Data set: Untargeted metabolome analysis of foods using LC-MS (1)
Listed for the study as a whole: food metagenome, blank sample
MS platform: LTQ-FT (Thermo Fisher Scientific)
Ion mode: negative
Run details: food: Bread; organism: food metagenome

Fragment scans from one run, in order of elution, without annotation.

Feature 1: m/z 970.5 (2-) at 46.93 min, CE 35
+++, >50%: 925.6
++, 10-50%: 940.5, 889.7, 931.6, 916.1, 952.2
+, <10%: 1884.7, 1912.3, 814.1, 949.1

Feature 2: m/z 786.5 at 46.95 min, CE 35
+++, >50%: 699.5
+, <10%: 417.3, 419.4, 698.9, 283.3, 281.2, 415.4, 437.4, 279.3, 644.7

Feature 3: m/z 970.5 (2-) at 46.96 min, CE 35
+++, >50%: 925.6
++, 10-50%: 940.7
+, <10%: 931.5, 946.6, 889.5, 910.9, 890.3, 926.7, 916.6, 907.6

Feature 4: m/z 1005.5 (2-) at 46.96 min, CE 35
+++, >50%: 916.1, 925.0
++, 10-50%: 880.0, 843.9, 961.0, 886.1, 907.1, 844.5, 925.7, 946.0

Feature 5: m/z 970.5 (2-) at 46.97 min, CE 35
+++, >50%: 925.6
++, 10-50%: 940.4, 889.6
+, <10%: 931.7, 946.2, 910.2, 952.6, 926.3, 955.2, 729.4

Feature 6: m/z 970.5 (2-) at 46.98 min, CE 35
+++, >50%: 926.0
++, 10-50%: 941.0
+, <10%: 890.0, 932.1, 953.4, 646.4, 949.9, 910.8, 1780.7, 810.4

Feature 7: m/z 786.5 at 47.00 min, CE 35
+++, >50%: 699.4
++, 10-50%: 419.3
+, <10%: 283.4, 417.2, 415.3, 281.2, 279.3, 437.4, 765.1, 435.3

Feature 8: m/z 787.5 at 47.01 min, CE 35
+++, >50%: 699.5, 700.4
+, <10%: 419.4, 283.4, 417.4, 415.2, 281.4, 437.3, 420.3, 765.4

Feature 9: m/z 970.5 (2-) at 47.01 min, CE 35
+++, >50%: 925.6
++, 10-50%: 940.6, 889.7
+, <10%: 931.6, 926.9, 952.5, 948.7, 910.4, 808.2, 955.7

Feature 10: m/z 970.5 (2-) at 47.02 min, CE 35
+++, >50%: 926.1
++, 10-50%: 941.0
+, <10%: 953.0, 932.1, 890.0, 927.5, 917.1, 698.5, 885.0, 887.9

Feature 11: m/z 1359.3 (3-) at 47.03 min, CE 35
+++, >50%: 1305.1
++, 10-50%: 1329.2, 1323.0, 1299.5, 1305.7, 1290.8
+, <10%: 1313.2, 1332.8, 1323.6, 1284.4

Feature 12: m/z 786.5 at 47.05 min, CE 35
+++, >50%: 699.4
++, 10-50%: 419.3, 417.2
+, <10%: 283.4, 281.4, 415.3, 279.3, 437.2, 755.7

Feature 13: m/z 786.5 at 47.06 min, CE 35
+++, >50%: 700.5, 699.4
++, 10-50%: 419.4
+, <10%: 417.4, 283.2, 420.4, 418.4, 415.3, 284.2, 741.9

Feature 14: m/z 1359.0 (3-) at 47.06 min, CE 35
+++, >50%: 1999.2
++, 10-50%: 1305.2
+, <10%: 1329.2, 1323.3, 1290.3, 1998.0, 1313.0, 1322.6, 1308.8, 1314.5

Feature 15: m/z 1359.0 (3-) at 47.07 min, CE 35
+++, >50%: 1305.5
++, 10-50%: 1323.4, 1290.7, 1329.5, 1299.3, 1333.2, 1313.4
+, <10%: 1300.0, 1341.2, 1319.3

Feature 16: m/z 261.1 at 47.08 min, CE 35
+++, >50%: 187.1
++, 10-50%: 125.0, 243.1, 225.2
+, <10%: 169.0, 217.1, 97.0, 215.0

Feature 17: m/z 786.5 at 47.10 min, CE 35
+++, >50%: 699.5, 700.6
++, 10-50%: 417.3, 419.4
+, <10%: 420.4, 415.3, 282.4, 416.5, 676.0, 435.3

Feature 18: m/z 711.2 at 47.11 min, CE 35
+++, >50%: 681.5, 696.0
++, 10-50%: 621.4, 603.6, 665.6, 665.0, 650.9, 412.4, 605.0, 634.0

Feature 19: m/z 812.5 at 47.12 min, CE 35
+++, >50%: 768.6
+, <10%: 794.6, 725.2, 725.8, 790.2, 797.4, 383.4, 283.2, 419.5, 327.4

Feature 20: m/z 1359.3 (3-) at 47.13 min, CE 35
+++, >50%: 1305.3
++, 10-50%: 1956.3, 1329.2, 1313.3, 1290.9, 1319.2, 1323.4, 1299.5
+, <10%: 1333.1, 1341.3

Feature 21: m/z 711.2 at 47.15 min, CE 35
+++, >50%: 665.3, 431.5, 385.3, 603.7, 515.1
++, 10-50%: 679.9, 633.6, 476.1, 465.3, 529.1

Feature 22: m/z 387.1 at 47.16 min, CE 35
+++, >50%: 341.3
++, 10-50%: 340.6, 161.0, 369.4, 313.1
+, <10%: 343.2, 280.7, 345.4, 351.4, 327.3

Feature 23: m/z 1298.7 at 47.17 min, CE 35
+++, >50%: 1153.6, 1280.6, 1165.5, 1183.6
++, 10-50%: 1251.7, 721.6, 607.5, 1252.3, 1267.2, 1268.6

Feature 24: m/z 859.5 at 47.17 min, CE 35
+++, >50%: 844.2, 579.4, 829.4, 823.7, 815.7, 850.4, 813.6, 417.3
++, 10-50%: 281.4, 795.3

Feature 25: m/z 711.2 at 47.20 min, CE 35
+++, >50%: 665.3
++, 10-50%: 600.0, 680.6, 621.2, 667.4, 439.0, 526.5, 589.3, 563.6, 637.6

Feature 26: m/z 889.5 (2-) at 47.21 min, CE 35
+++, >50%: 744.2
++, 10-50%: 735.3, 869.2, 1359.7, 1360.8, 868.5, 726.5, 1648.9, 679.5, 1649.9

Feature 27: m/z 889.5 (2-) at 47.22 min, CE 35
+++, >50%: 744.2, 868.4, 735.3, 881.2
++, 10-50%: 869.1, 1360.4, 1359.5, 824.2, 1470.7, 736.0

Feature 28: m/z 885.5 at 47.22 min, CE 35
+++, >50%: 770.5
++, 10-50%: 577.5
+, <10%: 560.2, 726.3, 579.6, 478.1, 867.7, 578.4, 861.4, 869.8

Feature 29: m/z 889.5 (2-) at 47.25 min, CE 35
+++, >50%: 744.2, 881.2, 735.3, 868.8
++, 10-50%: 1360.7, 1359.7, 736.1, 869.6, 727.6, 1649.8

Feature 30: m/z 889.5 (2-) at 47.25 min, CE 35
+++, >50%: 735.3, 868.8, 744.0
++, 10-50%: 881.2, 1359.7, 744.6, 1360.8, 727.5, 1649.7, 1438.7

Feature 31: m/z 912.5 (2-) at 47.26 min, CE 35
+++, >50%: 867.6, 868.6
++, 10-50%: 890.8
+, <10%: 894.6, 753.5, 882.3, 396.9, 699.7, 743.7, 564.2

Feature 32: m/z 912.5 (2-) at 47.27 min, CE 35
+++, >50%: 868.6
++, 10-50%: 895.4, 883.3, 845.5, 894.5, 869.5
+, <10%: 813.3, 419.2, 783.3, 1242.1

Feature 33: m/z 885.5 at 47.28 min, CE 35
+++, >50%: 770.4
++, 10-50%: 577.3, 560.2
+, <10%: 493.3, 578.5, 855.1, 478.3, 510.2, 406.1, 867.3

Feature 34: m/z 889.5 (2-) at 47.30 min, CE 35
+++, >50%: 868.8, 744.3, 881.3, 735.3
++, 10-50%: 736.0, 824.2, 1359.7, 1360.7, 1471.8, 869.6

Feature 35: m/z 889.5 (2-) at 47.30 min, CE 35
+++, >50%: 744.3, 868.8, 735.2
++, 10-50%: 881.3, 1359.8, 1648.8, 1470.7, 1650.0, 824.2, 584.4

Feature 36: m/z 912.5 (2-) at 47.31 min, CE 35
+++, >50%: 868.6, 867.9, 867.0
++, 10-50%: 890.6, 894.7, 844.9, 831.6, 848.9, 858.8
+, <10%: 787.2

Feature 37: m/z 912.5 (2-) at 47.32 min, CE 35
+++, >50%: 868.6
++, 10-50%: 869.6, 894.5
+, <10%: 895.5, 867.6, 886.6, 1019.6, 883.4, 890.6, 597.5

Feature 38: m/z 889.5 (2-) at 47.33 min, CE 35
+++, >50%: 744.5, 735.4, 868.9, 881.6
++, 10-50%: 869.7, 1360.8, 1359.9, 880.9, 1649.8, 736.2

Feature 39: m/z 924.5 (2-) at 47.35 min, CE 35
+++, >50%: 843.5
++, 10-50%: 879.5
+, <10%: 864.4, 880.1, 906.3, 870.5, 894.6, 1687.3, 900.6, 834.4

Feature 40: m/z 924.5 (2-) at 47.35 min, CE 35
+++, >50%: 843.7, 879.7
++, 10-50%: 864.8
+, <10%: 834.5, 1688.7, 894.7, 835.2, 870.5, 885.6, 1687.8

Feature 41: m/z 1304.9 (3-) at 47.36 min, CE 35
+++, >50%: 1284.5, 1290.4
++, 10-50%: 1275.8, 1280.3, 1274.5, 1269.8, 1278.7, 1289.1
+, <10%: 1206.2, 1279.6

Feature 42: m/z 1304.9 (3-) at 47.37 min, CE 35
+++, >50%: 1290.9, 1285.2
++, 10-50%: 1276.0, 1284.4, 1290.2, 1274.8, 1279.0, 1289.4, 1270.1, 1280.6

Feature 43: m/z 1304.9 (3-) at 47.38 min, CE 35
+++, >50%: 1290.6, 1284.7
++, 10-50%: 1275.8, 1280.6, 1270.0, 1274.6, 1289.2, 1278.7
+, <10%: 1997.1, 1260.0

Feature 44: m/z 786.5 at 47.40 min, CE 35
+++, >50%: 699.5
++, 10-50%: 419.3
+, <10%: 417.3, 283.3, 281.4, 437.4, 435.3, 764.0, 415.3, 685.1

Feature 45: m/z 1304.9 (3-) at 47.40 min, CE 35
+++, >50%: 1284.6, 1290.4
++, 10-50%: 1275.7, 1269.8, 1280.4, 1289.3, 1274.5
+, <10%: 1278.5, 1283.4, 1255.1

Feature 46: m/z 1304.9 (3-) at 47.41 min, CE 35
+++, >50%: 1290.7, 1285.0
++, 10-50%: 1276.0, 1280.8, 1980.7, 1289.3, 1278.9, 1270.3
+, <10%: 1283.9, 1274.8

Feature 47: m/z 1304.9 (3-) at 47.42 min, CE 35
+++, >50%: 1290.6, 1284.5, 1276.0
++, 10-50%: 1285.1, 1280.6, 1274.5, 1270.0, 1289.2, 1278.9, 1113.7

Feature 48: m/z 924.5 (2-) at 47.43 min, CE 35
+++, >50%: 843.5
++, 10-50%: 879.5, 864.4
+, <10%: 906.5, 834.5, 870.6, 880.1, 1687.6, 894.5, 835.4

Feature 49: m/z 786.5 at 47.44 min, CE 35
+++, >50%: 699.4
++, 10-50%: 419.4, 417.2
+, <10%: 283.3, 281.3, 437.3, 415.2, 435.3, 764.1

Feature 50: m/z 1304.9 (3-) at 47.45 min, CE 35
+++, >50%: 1290.8, 1284.6
++, 10-50%: 1275.9, 1280.7, 1270.0, 1289.2, 1274.6, 1278.9, 1113.7, 1290.1

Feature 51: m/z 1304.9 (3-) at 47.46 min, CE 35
+++, >50%: 1290.4, 1284.5, 1275.7
++, 10-50%: 1280.4, 1269.7, 1274.5, 1289.2, 1113.6, 1278.8, 1263.6

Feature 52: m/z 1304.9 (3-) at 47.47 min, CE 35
+++, >50%: 1290.6, 1284.8
++, 10-50%: 1276.3, 1274.9, 1270.0, 1281.1, 1289.4, 1278.5, 1270.6, 1280.4

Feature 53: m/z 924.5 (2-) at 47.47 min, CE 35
+++, >50%: 843.4
++, 10-50%: 879.5, 864.6
+, <10%: 844.1, 870.5, 834.6, 880.2, 1687.8, 894.5, 885.6

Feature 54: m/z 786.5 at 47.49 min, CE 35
+++, >50%: 699.5
+, <10%: 417.3, 419.4, 283.2, 281.3, 437.3, 435.3, 415.2, 279.3, 418.7

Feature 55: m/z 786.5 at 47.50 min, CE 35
+++, >50%: 700.5, 699.5
++, 10-50%: 419.4
+, <10%: 281.2, 417.2, 283.4, 420.4, 435.1, 437.5, 415.2

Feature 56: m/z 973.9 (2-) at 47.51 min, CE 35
+++, >50%: 950.2, 927.9
++, 10-50%: 956.1, 928.5, 943.2, 952.2, 933.8, 941.6, 947.5, 934.5

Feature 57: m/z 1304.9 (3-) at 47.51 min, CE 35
+++, >50%: 1285.1, 1291.1
++, 10-50%: 1276.4, 1270.4, 1281.0, 1275.1, 1289.7, 1264.4, 1279.0
+, <10%: 1260.6

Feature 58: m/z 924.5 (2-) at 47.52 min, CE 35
+++, >50%: 843.7
++, 10-50%: 879.7
+, <10%: 865.1, 906.7, 864.5, 900.7, 894.6, 844.5, 834.5, 870.5

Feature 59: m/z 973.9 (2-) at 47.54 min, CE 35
+++, >50%: 950.2, 928.2, 956.2
++, 10-50%: 943.2, 934.2, 952.3, 919.7, 756.1, 762.7
+, <10%: 941.3

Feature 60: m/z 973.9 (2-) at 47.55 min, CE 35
+++, >50%: 950.1, 927.9, 956.1
++, 10-50%: 942.9, 934.1, 928.5, 952.1, 755.6
+, <10%: 919.6, 943.5

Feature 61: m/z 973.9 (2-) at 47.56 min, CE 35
+++, >50%: 950.6, 928.3, 956.2
++, 10-50%: 950.0, 943.3, 929.0, 952.6, 934.2, 756.0, 956.9

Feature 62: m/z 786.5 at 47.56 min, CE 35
+++, >50%: 699.4, 700.4
++, 10-50%: 419.3
+, <10%: 417.3, 281.5, 283.4, 418.3, 415.1, 769.2, 284.3

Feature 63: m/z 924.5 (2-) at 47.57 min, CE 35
+++, >50%: 843.7
++, 10-50%: 879.5, 880.2, 864.9
+, <10%: 1689.0, 903.7, 844.7, 871.0, 886.2, 894.7

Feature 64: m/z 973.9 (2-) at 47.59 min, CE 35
+++, >50%: 950.2, 928.2, 956.2
++, 10-50%: 943.2, 934.3, 952.2, 919.6, 941.7
+, <10%: 947.5, 762.7

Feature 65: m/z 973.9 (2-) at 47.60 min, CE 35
+++, >50%: 950.0, 927.9, 956.0
++, 10-50%: 943.1, 952.1, 934.0, 950.6, 928.5, 755.7, 919.4

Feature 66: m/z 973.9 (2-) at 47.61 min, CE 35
+++, >50%: 950.3, 928.3, 956.3
++, 10-50%: 943.7, 952.6, 929.0, 951.0, 934.2, 957.0, 756.1

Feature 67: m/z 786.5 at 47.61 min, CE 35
+++, >50%: 700.5, 699.5
++, 10-50%: 419.4, 417.2
+, <10%: 281.3, 283.4, 418.4, 420.4, 438.5, 415.4

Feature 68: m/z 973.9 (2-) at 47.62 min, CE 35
+++, >50%: 928.7, 951.1, 950.4
++, 10-50%: 957.1, 943.6, 934.8, 956.4, 952.7, 929.5, 920.4

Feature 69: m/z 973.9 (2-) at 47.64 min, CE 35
+++, >50%: 928.0, 949.9, 956.0
++, 10-50%: 943.0, 952.0, 950.6, 941.5, 755.7, 933.9, 919.5

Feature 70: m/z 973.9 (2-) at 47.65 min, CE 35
+++, >50%: 950.4, 928.4, 943.3, 956.3
++, 10-50%: 929.0, 952.6, 951.0, 941.8, 920.0, 957.0

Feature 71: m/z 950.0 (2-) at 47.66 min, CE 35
+++, >50%: 928.3
++, 10-50%: 926.3, 919.8, 919.0, 941.1, 898.1, 906.8, 935.7, 932.2, 775.3

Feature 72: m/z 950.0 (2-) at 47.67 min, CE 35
+++, >50%: 928.2, 919.2
++, 10-50%: 926.1, 935.2, 898.0, 906.5, 775.1, 931.7, 897.4, 940.9

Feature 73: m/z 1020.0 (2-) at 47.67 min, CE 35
+++, >50%: 1974.3, 975.0
+, <10%: 939.2, 990.1, 981.1, 975.7, 977.1, 995.9, 1898.8, 858.4

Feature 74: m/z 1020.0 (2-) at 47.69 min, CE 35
+++, >50%: 975.1
++, 10-50%: 990.0
+, <10%: 939.2, 976.1, 1002.2, 1005.5, 944.9, 981.2, 996.4, 998.8

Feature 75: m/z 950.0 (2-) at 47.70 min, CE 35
+++, >50%: 928.2
++, 10-50%: 919.8, 897.7, 919.0, 941.2, 926.1, 775.2, 935.7, 926.8, 907.3

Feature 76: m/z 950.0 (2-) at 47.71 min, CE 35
+++, >50%: 928.2, 919.1
++, 10-50%: 897.7, 935.2, 775.2, 906.5, 932.2, 926.0, 884.5, 907.2

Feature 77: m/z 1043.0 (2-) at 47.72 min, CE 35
+++, >50%: 1025.6, 955.6
++, 10-50%: 683.5, 981.4, 1998.6, 359.3, 903.5, 560.5, 999.5, 572.5

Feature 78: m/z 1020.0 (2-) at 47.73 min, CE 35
+++, >50%: 836.4, 983.7, 639.0, 916.6, 832.5, 821.0, 1970.7, 975.1
++, 10-50%: 876.4, 1384.4

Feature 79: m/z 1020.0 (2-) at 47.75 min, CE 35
+++, >50%: 975.0
++, 10-50%: 990.1
+, <10%: 960.1, 1970.4, 981.2, 998.4, 1002.5, 939.2, 1958.9, 541.4

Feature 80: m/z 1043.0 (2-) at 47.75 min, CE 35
+++, >50%: 1932.0, 1006.7
++, 10-50%: 961.8, 1025.7, 911.1, 1940.4, 953.4, 855.2, 1028.6, 869.4

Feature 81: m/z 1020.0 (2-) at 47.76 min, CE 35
+++, >50%: 975.1, 1997.9
++, 10-50%: 893.5, 729.7, 946.8, 933.5, 966.4, 929.5, 885.0, 976.3

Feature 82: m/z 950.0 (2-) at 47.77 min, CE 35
+++, >50%: 928.0, 928.6, 919.0, 897.4
++, 10-50%: 919.6, 926.1, 935.6, 941.2, 774.9, 906.4

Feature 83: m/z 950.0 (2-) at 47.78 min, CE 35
+++, >50%: 928.3, 919.2
++, 10-50%: 897.9, 935.3, 941.1, 926.7, 906.7, 925.9, 920.0, 775.3

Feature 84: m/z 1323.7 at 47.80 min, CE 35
+++, >50%: 1279.6
++, 10-50%: 1173.4, 1235.5, 1217.4, 1076.5, 1261.3
+, <10%: 1305.5, 1046.4, 1279.0, 1058.4

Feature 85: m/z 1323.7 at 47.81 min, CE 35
+++, >50%: 1279.6, 1280.6
++, 10-50%: 1173.5, 1217.4, 1235.5, 1174.6, 1218.5, 1076.4, 1236.6, 1261.5

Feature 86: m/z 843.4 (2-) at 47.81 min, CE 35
+++, >50%: 514.0, 834.8
++, 10-50%: 825.7, 354.3, 914.5, 750.7, 813.0, 457.1, 1314.6, 1425.7

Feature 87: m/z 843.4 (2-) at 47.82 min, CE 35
+++, >50%: 514.1, 825.7, 914.5
++, 10-50%: 834.6, 354.3, 457.2, 1314.6, 750.4, 812.7, 1425.6

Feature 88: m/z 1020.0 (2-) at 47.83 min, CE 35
+++, >50%: 981.3, 975.8, 1994.0, 996.7
++, 10-50%: 1982.2, 1122.3, 997.6, 498.1, 929.9, 1961.8

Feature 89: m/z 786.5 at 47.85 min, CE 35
+++, >50%: 699.6
++, 10-50%: 417.3, 419.3
+, <10%: 699.0, 415.4, 281.2, 437.4, 283.4, 279.2, 764.3

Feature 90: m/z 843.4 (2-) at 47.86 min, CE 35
+++, >50%: 514.0
++, 10-50%: 834.8, 914.6, 457.0, 354.3, 1314.7, 826.0, 795.1, 1315.6, 812.7

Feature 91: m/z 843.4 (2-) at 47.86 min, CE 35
+++, >50%: 514.0
++, 10-50%: 826.2, 354.3, 834.8, 914.5, 456.9, 1314.6, 812.7, 825.4, 750.4

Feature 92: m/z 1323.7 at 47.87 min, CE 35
+++, >50%: 1279.5
++, 10-50%: 1173.5, 1217.5, 1235.5, 1076.6, 1261.5
+, <10%: 1046.5, 1305.5, 1058.6, 1191.4

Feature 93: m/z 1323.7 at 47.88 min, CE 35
+++, >50%: 1279.6, 1280.6
++, 10-50%: 1173.5, 1217.5, 1235.5, 1174.5, 1236.6, 1218.6, 1261.5, 1076.4

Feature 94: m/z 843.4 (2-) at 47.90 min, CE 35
+++, >50%: 514.0
++, 10-50%: 825.7, 835.1, 914.6, 354.3, 834.4, 813.3, 915.5, 457.0, 1314.6

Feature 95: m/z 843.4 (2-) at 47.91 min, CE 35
+++, >50%: 514.0, 825.9
++, 10-50%: 914.6, 1314.5, 354.3, 750.5, 834.4, 457.0, 795.2, 786.7

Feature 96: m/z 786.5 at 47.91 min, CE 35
+++, >50%: 699.5
++, 10-50%: 419.3
+, <10%: 417.3, 281.4, 283.4, 415.4, 435.4, 437.3, 764.7, 279.3

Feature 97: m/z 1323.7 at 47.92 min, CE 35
+++, >50%: 1279.5
++, 10-50%: 1173.4, 1217.5, 1235.6, 1261.4, 1076.7
+, <10%: 1305.3, 1046.6, 1058.5, 1076.1

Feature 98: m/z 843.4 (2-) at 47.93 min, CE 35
+++, >50%: 514.0, 834.8
++, 10-50%: 914.5, 825.7, 456.9, 354.3, 1314.6, 750.7, 1315.6, 915.5

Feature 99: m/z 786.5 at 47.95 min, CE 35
+++, >50%: 699.5
++, 10-50%: 419.4
+, <10%: 698.9, 417.3, 283.4, 281.4, 415.4, 437.3, 279.1, 418.7

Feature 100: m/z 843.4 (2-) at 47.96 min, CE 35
+++, >50%: 514.1, 834.9
++, 10-50%: 914.5, 354.3, 1314.6, 825.7, 835.6, 915.7, 750.7, 456.8

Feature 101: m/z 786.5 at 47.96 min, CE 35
+++, >50%: 700.3, 699.6
++, 10-50%: 415.9, 398.9, 743.4, 284.4, 420.6
+, <10%: 281.2, 419.6, 437.6

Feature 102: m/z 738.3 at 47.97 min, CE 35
+++, >50%: 708.3
++, 10-50%: 720.4
+, <10%: 678.4, 690.2, 700.9, 709.5, 719.7, 716.2

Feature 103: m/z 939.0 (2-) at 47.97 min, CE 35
+++, >50%: 784.8, 793.8, 917.9, 776.2, 930.9, 918.5
++, 10-50%: 919.1, 785.6, 1459.8, 1763.2

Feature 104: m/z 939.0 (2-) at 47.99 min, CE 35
+++, >50%: 776.1, 918.3, 784.8, 794.3, 793.5
++, 10-50%: 785.7, 930.7, 1459.9, 919.2, 654.2

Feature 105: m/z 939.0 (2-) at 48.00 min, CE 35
+++, >50%: 793.8, 775.9
++, 10-50%: 785.3, 918.7, 918.1, 1458.8, 776.6, 784.5, 1438.6, 653.9

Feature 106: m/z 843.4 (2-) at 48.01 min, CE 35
+++, >50%: 514.1, 834.7
++, 10-50%: 914.6, 354.3, 915.6, 1315.6, 826.7, 795.1, 825.7, 457.0

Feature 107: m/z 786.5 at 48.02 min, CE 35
+++, >50%: 699.4, 700.5
++, 10-50%: 419.3
+, <10%: 417.4, 420.3, 283.4, 437.3, 284.4, 415.1, 281.4

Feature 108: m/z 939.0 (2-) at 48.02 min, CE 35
+++, >50%: 793.9, 918.4, 776.4, 930.8, 919.2, 1459.8
++, 10-50%: 784.8, 785.5, 777.2, 794.6

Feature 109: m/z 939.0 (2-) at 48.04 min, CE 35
+++, >50%: 918.3, 776.2
++, 10-50%: 794.2, 1458.8, 785.2, 793.5, 784.4, 1438.7, 1459.8, 439.4

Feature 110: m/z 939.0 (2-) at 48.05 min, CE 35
+++, >50%: 918.3, 793.8, 784.8
++, 10-50%: 776.7, 776.0, 1458.8, 930.7, 439.4, 1438.6, 767.0

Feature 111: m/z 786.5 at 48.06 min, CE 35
+++, >50%: 699.4, 700.5
++, 10-50%: 417.3, 419.2
+, <10%: 283.3, 420.5, 435.4, 437.4, 281.2, 418.3

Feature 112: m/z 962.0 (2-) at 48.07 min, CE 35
+++, >50%: 940.0, 918.0, 944.3
++, 10-50%: 685.3, 806.8, 1751.0, 687.0, 798.5, 1348.0, 901.3

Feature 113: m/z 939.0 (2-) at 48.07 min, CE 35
+++, >50%: 918.7, 793.9, 776.6, 784.9
++, 10-50%: 785.5, 931.1, 1459.9, 1459.0, 439.4, 1460.7

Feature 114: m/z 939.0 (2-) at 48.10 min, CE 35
+++, >50%: 784.8, 918.1, 793.5, 775.9
++, 10-50%: 1458.8, 930.6, 918.8, 794.2, 1459.7, 439.4

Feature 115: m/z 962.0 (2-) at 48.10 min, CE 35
+++, >50%: 918.6, 932.2, 896.5, 905.6, 900.5
++, 10-50%: 852.0, 947.3, 944.5, 1203.3, 1032.8

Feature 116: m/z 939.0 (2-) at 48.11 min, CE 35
+++, >50%: 776.3, 785.1, 793.9, 918.7, 930.9
++, 10-50%: 1459.8, 777.2, 767.7, 1439.2, 794.6

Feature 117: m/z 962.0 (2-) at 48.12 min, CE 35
+++, >50%: 917.4, 943.5, 858.1, 940.7
++, 10-50%: 1007.6, 1158.4, 673.2, 1260.7, 907.9, 879.4

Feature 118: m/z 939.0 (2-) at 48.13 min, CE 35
+++, >50%: 794.5, 919.0, 1460.8, 777.1, 785.3
++, 10-50%: 694.3, 931.4, 1572.9, 776.4, 1764.1
